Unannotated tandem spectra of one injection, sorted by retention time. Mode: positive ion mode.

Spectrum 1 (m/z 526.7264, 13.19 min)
524.502 ... 9, 502.964 ... 9, 502.664 ... 7, 460.740 ... 9, 439.691 ... 9, 361.941 ... 8, 359.843 ... 7, 319.817 ... 8, 314.860 ... 9, 300.786 ... 7, 268.155 ... 7, 252.265 ... 8, 230.020 ... 9, 208.910 ... 14, 192.899 ... 14, 191.903 ... 8, 190.901 ... 100, 188.905 ... 10, 188.048 ... 7, 165.923 ... 8, 155.838 ... 10, 97.028 ... 7

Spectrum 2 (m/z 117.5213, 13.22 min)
117.957 ... 81, 117.071 ... 24, 116.968 ... 100, 116.107 ... 17

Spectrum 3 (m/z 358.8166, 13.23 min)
357.263 ... 30, 357.225 ... 33, 357.168 ... 30, 355.990 ... 33, 335.823 ... 44, 331.100 ... 44, 318.947 ... 31, 315.087 ... 78, 282.051 ... 44, 242.848 ... 59, 208.917 ... 52, 193.053 ... 35, 190.899 ... 100, 188.900 ... 24, 186.899 ... 39, 183.079 ... 37, 143.119 ... 31, 121.100 ... 44, 101.071 ... 46, 90.975 ... 31

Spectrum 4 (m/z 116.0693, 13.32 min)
116.071 ... 100, 95.952 ... 10, 92.950 ... 16, 74.936 ... 5

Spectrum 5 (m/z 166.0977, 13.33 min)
166.095 ... 100, 150.088 ... 6, 150.064 ... 9, 148.080 ... 14, 138.067 ... 6, 134.983 ... 4, 134.064 ... 9, 125.080 ... 9, 124.085 ... 42, 124.035 ... 6, 114.015 ... 7, 108.003 ... 6, 107.062 ... 11, 106.036 ... 8, 97.075 ... 7

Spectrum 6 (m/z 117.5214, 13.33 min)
94.944 ... 100, 92.947 ... 59

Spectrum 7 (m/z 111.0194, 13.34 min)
111.019 ... 16, 109.017 ... 25, 107.013 ... 16, 106.015 ... 61, 105.039 ... 4, 100.104 ... 6, 99.024 ... 5, 98.008 ... 10, 97.117 ... 5, 97.009 ... 100, 88.996 ... 10, 88.004 ... 24, 83.994 ... 4, 83.057 ... 8, 78.998 ... 4

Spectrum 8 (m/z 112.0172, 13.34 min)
110.011 ... 4, 109.016 ... 13, 108.959 ... 3, 107.013 ... 17, 106.014 ... 50, 100.014 ... 10, 99.013 ... 6, 98.007 ... 23, 97.009 ... 100, 96.985 ... 5, 93.954 ... 4, 93.000 ... 6, 89.002 ... 6, 88.003 ... 42, 86.043 ... 4, 78.989 ... 4

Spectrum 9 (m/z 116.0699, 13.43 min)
116.069 ... 100, 74.939 ... 12

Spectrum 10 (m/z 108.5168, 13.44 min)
99.504 ... 100

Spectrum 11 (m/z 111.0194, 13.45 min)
111.020 ... 21, 109.014 ... 8, 107.855 ... 2, 106.015 ... 23, 100.011 ... 4, 98.877 ... 2, 98.004 ... 7, 97.950 ... 4, 97.100 ... 3, 97.009 ... 100, 96.953 ... 3, 96.007 ... 4, 91.083 ... 6, 89.003 ... 7, 88.005 ... 21, 82.935 ... 4, 81.997 ... 4, 78.996 ... 2

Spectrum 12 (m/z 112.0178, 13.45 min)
112.018 ... 8, 110.014 ... 15, 109.015 ... 28, 107.959 ... 8, 107.014 ... 28, 106.016 ... 100, 102.954 ... 11, 102.005 ... 7, 101.942 ... 7, 101.012 ... 7, 100.004 ... 9, 99.961 ... 11, 98.894 ... 6, 98.007 ... 54, 97.009 ... 90, 89.021 ... 12, 89.000 ... 12, 88.004 ... 97, 78.997 ... 8

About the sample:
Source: Citrus sinensis
Acquired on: maXis 4G
Preparation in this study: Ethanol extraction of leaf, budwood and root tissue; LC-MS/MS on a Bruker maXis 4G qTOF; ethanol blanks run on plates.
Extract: ethanol
Strain: Temple scion
Genotype: rootstock Cleopatra Mandarin
Disease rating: 3
Material: Budwood
Setting: orchard grove
Study: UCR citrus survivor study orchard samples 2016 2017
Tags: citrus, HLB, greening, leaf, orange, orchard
